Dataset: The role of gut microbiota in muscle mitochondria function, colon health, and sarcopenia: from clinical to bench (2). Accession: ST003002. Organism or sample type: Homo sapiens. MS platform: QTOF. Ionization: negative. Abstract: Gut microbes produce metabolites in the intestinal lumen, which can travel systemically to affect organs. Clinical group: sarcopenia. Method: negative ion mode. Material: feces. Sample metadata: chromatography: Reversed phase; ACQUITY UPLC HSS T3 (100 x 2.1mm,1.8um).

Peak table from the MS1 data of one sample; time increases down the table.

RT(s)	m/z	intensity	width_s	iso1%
398	857.293	3.8e2	2	-
398	115.996	3.9e2	2	-
398	520.098	3.1e2	3	-
398	561.994	2.7e2	3	-
399	135.895	5.1e2	4	-
399	596.978	3.7e2	3	-
399	399.184	9.3e2	7	-
399	569.314	4.6e2	29	-
399	371.242	2.8e2	3	-
400	405.263	1.1e3	3	-
400	465.285	8.7e2	53	-
400	441.243	4.6e2	12	-
400	593.332	2.9e2	7	-
401	500.322	9.4e2	3	-
401	389.268	7.3e2	4	-
401	255.159	6.6e2	4	-
401	419.139	5.4e2	2	-
401	611.341	3.2e2	8	-
401	453.248	3.2e2	3	-
401	224.029	1.1e3	3	-
401	225.025	7.2e2	2	-
401	443.255	4.4e2	3	-
401	425.251	4.1e2	9	-
401	371.189	3.8e2	7	-
402	407.279	1.3e3	3	-
402	117.020	3.8e2	20	-
402	558.326	3.3e2	4	-
402	557.355	3.3e2	7	-
402	223.840	3.1e2	5	-
402	155.865	3.1e2	6	-
402	565.280	2.9e2	4	-
402	193.816	2.8e2	3	-
402	178.834	5.2e2	63	-
402	375.183	3.6e2	7	-
402	499.916	3.4e2	3	-
402	496.334	3.3e2	3	-
403	243.160	1.0e3	4	-
403	535.323	4.5e2	50	-
403	512.327	4.0e2	10	-
403	423.238	3.9e2	12	-
403	173.012	3.3e2	3	-
403	481.280	7.1e2	42	-
403	307.190	5.1e2	2	-
403	625.357	4.8e2	5	-
404	483.294	9.4e2	44	-
404	529.333	3.4e2	13	-
404	103.977	3.1e2	4	-
404	135.895	2.8e2	3	-
404	199.134	1.6e3	35	-
404	259.816	8.1e2	26	-
404	369.227	4.9e2	35	-
404	201.834	3.7e2	14	-
405	259.190	5.2e2	3	-
405	201.025	5.5e2	47	-
405	198.907	3.8e2	5	-
405	443.299	3.5e2	11	-
406	183.139	1.5e3	3	-
406	389.967	4.3e2	2	-
406	484.298	3.5e2	12	-
406	499.288	3.5e2	16	-
406	223.838	3.1e2	7	-
406	541.372	3.0e2	17	-
406	221.843	1.6e3	26	-
406	467.299	8.2e2	3	-
406	493.291	8.0e2	21	-
406	515.268	7.1e2	4	-
406	397.258	5.2e2	39	-
406	498.287	4.0e2	7	-
406	222.830	3.1e2	8	-
406	519.330	2.8e2	9	-
407	463.305	8.3e2	4	-
407	393.276	4.3e2	32	-
407	567.298	4.0e2	41	-
407	505.279	3.4e2	21	-
408	417.321	7.9e2	33	-
408	379.212	5.1e2	12	-
408	349.201	5.3e2	6	-
408	170.886	3.2e2	7	-
409	209.949	1.4e3	26	-
409	143.866	4.3e2	11	-
409	141.868	4.8e2	18	-
409	497.256	4.0e2	3	-
409	173.013	3.9e2	13	-
409	465.318	3.9e2	3	-
410	395.243	1.5e3	3	-
410	511.272	1.2e3	7	40
410	401.198	3.5e2	2	-
410	467.295	1.1e3	40	-
410	371.198	8.6e2	3	-
410	413.253	5.6e2	38	-
410	353.232	4.2e2	26	-
410	353.990	4.0e2	2	-
410	363.941	3.5e2	11	-
410	510.313	2.7e2	4	-
411	387.970	1.5e3	3	-
411	312.106	1.0e3	3	-
411	309.131	4.1e2	3	-
411	495.297	3.6e2	8	-
411	285.087	3.3e2	2	-
411	316.635	3.3e2	4	-
411	389.966	1.5e3	3	-
411	391.964	5.4e2	2	-
411	351.993	5.2e2	2	-
411	329.233	5.0e2	4	-
411	449.112	4.2e2	3	-
411	209.118	3.7e2	2	-
411	451.268	3.3e2	13	-
411	569.312	3.0e2	6	-
412	539.305	3.9e2	15	-
412	511.325	9.6e2	35	-
412	520.327	8.5e2	3	-
412	391.211	6.7e2	11	-
412	443.299	3.9e2	14	-
412	523.322	2.9e2	4	-
413	357.173	8.0e2	9	-
413	565.281	3.3e2	11	-
413	519.329	3.1e2	3	-
413	443.256	4.5e2	2	-
413	437.290	4.3e2	3	-
414	531.297	1.4e3	5	33
414	407.279	1.2e3	4	-
414	311.185	8.9e2	3	-
414	371.162	5.2e2	3	-
414	489.282	3.0e2	5	-
414	335.186	1.6e3	3	-
414	195.933	7.0e2	27	-
414	315.126	6.1e2	16	-
414	197.904	4.9e2	27	-
414	549.126	3.5e2	2	-
415	433.117	1.0e3	3	-
415	187.134	5.1e2	3	-
415	481.351	4.2e2	2	-
415	290.176	9.2e2	3	-
415	391.178	5.8e2	6	-
415	326.151	3.9e2	2	-
415	377.198	3.4e2	5	-
415	494.312	2.9e2	6	-
415	427.266	2.7e2	6	-
416	353.171	7.6e2	3	-
416	351.155	4.1e2	3	-
416	917.399	3.4e2	2	-
417	484.296	3.1e2	3	-
417	451.268	2.7e2	4	-
417	448.306	1.5e3	3	30
417	881.487	1.3e3	3	50
417	917.464	1.3e3	4	39
417	469.225	6.3e2	11	-
417	224.062	4.3e2	14	-
417	519.330	2.9e2	7	-
418	528.316	7.7e2	4	40
418	501.297	5.7e2	3	-
418	595.329	6.8e2	4	-
418	216.880	3.9e2	23	-
418	440.227	3.0e2	2	-
419	223.839	3.0e2	2	-
419	355.118	8.6e2	3	-
419	377.232	8.4e2	5	-
419	381.227	3.5e2	21	-
419	447.274	2.8e2	4	-
420	155.144	7.7e2	40	-
420	285.206	4.5e2	3	-
420	468.301	3.7e2	17	-
420	100.927	2.9e2	9	-
420	170.887	3.7e2	13	-
420	379.212	3.5e2	10	-
420	429.213	3.0e2	3	-
421	557.351	7.2e2	7	-
421	399.273	3.9e2	8	-
421	495.297	3.2e2	4	-
421	525.252	3.0e2	4	-
421	118.919	9.9e2	31	-
421	399.220	8.5e2	6	-
421	198.907	3.6e2	13	-
421	461.253	3.0e2	4	-
422	405.263	8.2e2	3	-
422	425.249	3.6e2	5	-
422	567.387	3.1e2	12	-
422	441.239	2.8e2	2	-
422	157.123	1.6e3	36	-
422	257.175	8.5e2	4	-
422	375.217	4.5e2	2	-
422	241.793	3.8e2	14	-
423	511.361	1.2e3	7	29
423	225.926	1.0e3	27	-
423	514.338	7.0e2	9	-
423	498.288	4.3e2	2	-
423	222.830	2.9e2	3	-
423	487.318	8.6e2	8	-
423	117.020	4.0e2	21	-
423	489.284	3.9e2	17	-
423	497.308	2.8e2	4	-
424	410.230	8.9e2	6	43
424	484.298	2.8e2	7	-
424	451.305	1.1e3	4	-
424	470.275	5.1e2	2	-
424	245.895	5.1e2	11	-
424	218.876	3.3e2	6	-
425	407.279	7.8e2	3	-
425	591.316	5.9e2	7	-
425	449.325	4.7e2	3	-
426	317.175	6.2e2	2	-
426	337.237	5.1e2	2	-
426	494.318	3.5e2	7	-
426	319.165	4.4e2	9	-
427	371.188	4.4e2	6	-
427	486.268	3.9e2	15	-
427	467.276	5.5e2	8	-
427	557.361	3.6e2	4	-
427	377.199	3.5e2	4	-
427	435.238	2.8e2	4	-
428	423.273	9.0e2	24	-
428	491.299	7.7e2	31	-
428	289.155	5.9e2	3	-
428	327.217	5.7e2	4	-
428	259.182	4.9e2	3	-
428	549.342	4.3e2	3	-
428	678.308	3.6e2	3	-
428	569.315	3.1e2	8	-
428	695.273	1.6e3	3	50
428	693.315	1.3e3	4	46
428	680.324	1.3e3	4	35
428	673.306	1.2e3	4	36
428	537.337	8.0e2	19	-
428	417.264	6.6e2	4	-
428	625.322	6.1e2	4	-
428	643.332	6.1e2	3	-
428	691.309	6.1e2	4	-
428	756.188	5.2e2	3	56
428	495.296	4.0e2	8	-
428	689.301	3.8e2	3	-
428	461.253	3.0e2	10	-
428	530.295	2.7e2	7	-
429	617.330	1.6e3	4	42
429	629.309	8.8e2	5	39
429	467.299	8.7e2	8	-
429	469.314	8.6e2	21	-
429	709.340	5.8e2	4	53
429	675.320	4.3e2	2	-
429	511.325	1.6e3	42	39
429	153.868	1.6e3	7	-
429	155.865	1.3e3	7	-
429	141.868	5.2e2	10	-
429	514.295	3.9e2	12	-
430	410.230	1.1e3	4	-
430	451.268	3.8e2	3	-
430	356.171	9.4e2	3	-
430	393.227	8.6e2	17	-
431	293.175	1.6e3	4	14
432	467.292	9.2e2	5	34
432	223.134	7.5e2	3	-
432	367.215	4.9e2	3	-
432	554.114	4.6e2	3	-
432	533.358	3.9e2	2	-
432	557.353	3.9e2	6	-
432	222.830	3.2e2	4	-
433	539.356	8.9e2	22	39
433	783.572	5.3e2	2	-
433	545.320	5.0e2	3	-
433	143.866	4.9e2	27	-
433	476.260	4.1e2	2	-
433	449.235	3.3e2	2	-
433	533.307	3.2e2	9	-
433	517.315	2.8e2	3	-
433	425.246	1.6e3	3	28
433	781.556	1.3e3	2	29
433	493.308	1.2e3	32	-
433	550.109	1.0e3	4	-
433	447.229	4.1e2	4	-
433	509.219	3.7e2	3	-
433	379.247	3.5e2	24	-
433	257.175	3.2e2	5	-
433	569.314	3.0e2	5	-
434	552.109	9.3e2	2	-
434	485.256	8.2e2	4	-
434	474.246	8.0e2	3	-
434	471.273	7.2e2	4	-
434	447.273	4.4e2	27	-
434	541.371	4.2e2	32	-
434	547.256	3.4e2	3	-
434	407.279	1.3e3	3	-
435	509.310	1.2e3	23	-
435	443.256	5.1e2	3	-
435	955.968	4.5e2	213	-
435	470.275	4.2e2	2	-
435	364.938	3.1e2	7	-
435	535.312	5.4e2	5	-
436	519.330	3.6e2	10	-
436	451.304	3.3e2	3	-
436	397.257	3.0e2	9	-
436	172.884	2.8e2	11	-
436	397.168	8.4e2	5	-
436	381.171	5.4e2	7	-
436	315.127	4.0e2	12	-
437	556.312	3.6e2	31	-
437	463.305	3.3e2	2	-
437	535.272	4.5e2	6	-
437	305.175	3.6e2	2	-
437	523.314	3.4e2	8	-
438	477.320	4.1e2	43	-
438	571.329	5.4e2	15	-
438	311.222	5.1e2	5	-
438	270.974	3.2e2	3	-
439	169.160	5.9e2	43	-
439	513.340	5.8e2	63	-
439	198.907	5.0e2	21	-
439	173.013	3.4e2	7	-
439	197.963	3.2e2	2	-
440	450.321	1.4e3	3	-
440	225.926	1.2e3	21	-
440	426.277	8.1e2	3	36
440	453.294	7.6e2	3	-
440	494.317	4.2e2	23	-
440	195.769	3.5e2	5	-
441	195.933	5.8e2	12	-
441	467.277	5.4e2	11	-
441	145.865	2.9e2	5	-
442	213.150	1.4e3	59	-
442	461.288	5.9e2	7	-
442	393.194	4.5e2	15	-
442	337.238	1.2e3	3	-
442	441.284	8.8e2	9	-
442	210.950	3.3e2	8	-
442	435.132	2.9e2	6	-
443	535.324	2.9e2	3	-
443	315.253	6.7e2	3	-
443	241.181	4.2e2	12	-
444	482.286	5.9e2	2	-
444	509.220	3.6e2	7	-
444	510.311	6.3e2	7	-
444	528.316	4.9e2	5	-
445	465.320	1.3e3	5	28
445	447.310	9.7e2	4	32
445	529.322	3.1e2	8	-
445	525.288	5.6e2	4	-
445	381.171	3.0e2	2	-
446	512.238	3.3e2	3	-
446	554.341	6.9e2	3	-
446	395.243	4.9e2	30	-
446	541.320	4.4e2	10	-
446	650.865	2.9e2	3	-
447	521.309	2.9e2	5	-
447	499.914	2.8e2	3	-
447	449.243	1.4e3	4	27
447	491.210	1.2e3	3	40
447	511.234	9.5e2	5	-
447	805.556	8.2e2	3	62
447	467.298	7.2e2	15	-
447	490.352	4.5e2	2	-
447	539.244	4.1e2	8	-
447	549.277	4.1e2	10	-
447	489.283	3.4e2	5	-
447	607.456	3.2e2	2	-
447	527.310	2.9e2	3	-
448	393.194	3.6e2	7	-
448	137.892	3.5e2	4	-
448	197.962	2.8e2	12	-
448	487.271	6.5e2	5	48
449	554.323	5.2e2	8	-
449	471.326	3.4e2	6	-
450	493.351	8.1e2	3	-
450	201.025	4.1e2	3	-
451	313.238	5.0e2	2	-
451	195.933	3.8e2	2	-
451	436.245	7.9e2	3	-
451	421.152	4.5e2	5	-
451	499.309	2.8e2	6	-
452	625.357	6.7e2	3	-
452	467.290	5.4e2	6	-
452	603.389	4.7e2	3	-
452	195.769	2.9e2	3	-
452	533.308	2.9e2	9	-
452	639.365	1.6e3	3	32
452	995.679	9.7e2	2	54
452	473.287	9.2e2	11	-
452	450.247	3.6e2	2	-
452	512.234	2.7e2	6	-
453	491.209	1.2e3	3	-
453	805.557	1.1e3	3	48
453	516.149	6.9e2	4	-
453	555.222	5.4e2	4	-
453	518.146	4.9e2	4	-
453	141.868	3.4e2	3	-
453	489.276	3.2e2	10	-
453	513.287	1.5e3	6	36
453	556.120	7.6e2	4	-
453	573.195	5.2e2	9	-
453	507.295	3.3e2	9	-
454	483.240	5.1e2	6	-
454	766.534	5.0e2	2	-
454	521.311	3.5e2	3	-
454	529.865	2.9e2	7	-
455	410.221	1.4e3	3	26
455	488.237	6.8e2	3	-
455	434.264	6.6e2	3	-
455	569.315	3.0e2	4	-
455	374.244	1.3e3	3	23
455	436.335	9.2e2	3	-
455	157.123	2.9e2	2	-
456	239.128	1.6e3	3	-
456	395.278	6.7e2	3	-
